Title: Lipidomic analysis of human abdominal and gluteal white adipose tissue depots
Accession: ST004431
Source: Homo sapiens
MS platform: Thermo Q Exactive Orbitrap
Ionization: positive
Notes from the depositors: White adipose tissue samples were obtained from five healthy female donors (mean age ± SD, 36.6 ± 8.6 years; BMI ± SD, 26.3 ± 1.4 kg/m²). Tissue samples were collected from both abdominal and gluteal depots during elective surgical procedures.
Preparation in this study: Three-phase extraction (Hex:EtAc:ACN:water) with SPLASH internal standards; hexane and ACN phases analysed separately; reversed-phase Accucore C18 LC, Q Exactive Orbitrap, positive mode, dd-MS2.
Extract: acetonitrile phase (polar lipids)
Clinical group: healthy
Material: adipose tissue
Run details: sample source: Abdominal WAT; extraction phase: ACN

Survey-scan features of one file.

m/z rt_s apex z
840.574 729 1.2e5 -
665.513 729 1.1e5 -
408.231 729 1.0e5 -
584.526 732 3.2e5 1
682.365 732 1.2e5 -
696.579 732 1.2e5 -
527.405 732 9.3e4 -
371.328 732 8.4e4 -
390.322 732 6.6e4 -
864.512 734 4.6e5 1
744.172 734 3.0e5 1
932.499 734 2.9e5 -
800.560 734 2.6e5 -
814.497 734 2.1e5 -
696.652 734 1.8e5 -
881.503 734 1.8e5 -
854.482 734 1.7e5 -
701.534 734 1.5e5 -
1000.487 734 1.3e5 -
823.641 734 1.1e5 -
955.761 734 1.1e5 -
550.418 734 1.0e5 -
375.323 734 9.4e4 -
860.574 734 9.1e4 -
759.611 737 3.7e5 -
464.375 737 1.1e5 -
306.243 737 6.3e4 -
676.525 740 1.4e5 -
352.247 743 1.2e5 -
684.579 743 1.1e5 -
732.591 745 1.5e5 -
796.586 748 2.9e5 1
816.642 748 1.9e5 -
689.534 748 1.4e5 -
324.218 748 1.3e5 -
574.542 748 1.2e5 -
359.206 748 7.0e4 -
840.511 751 4.1e5 1
626.537 751 2.9e5 1
631.493 751 2.8e5 1
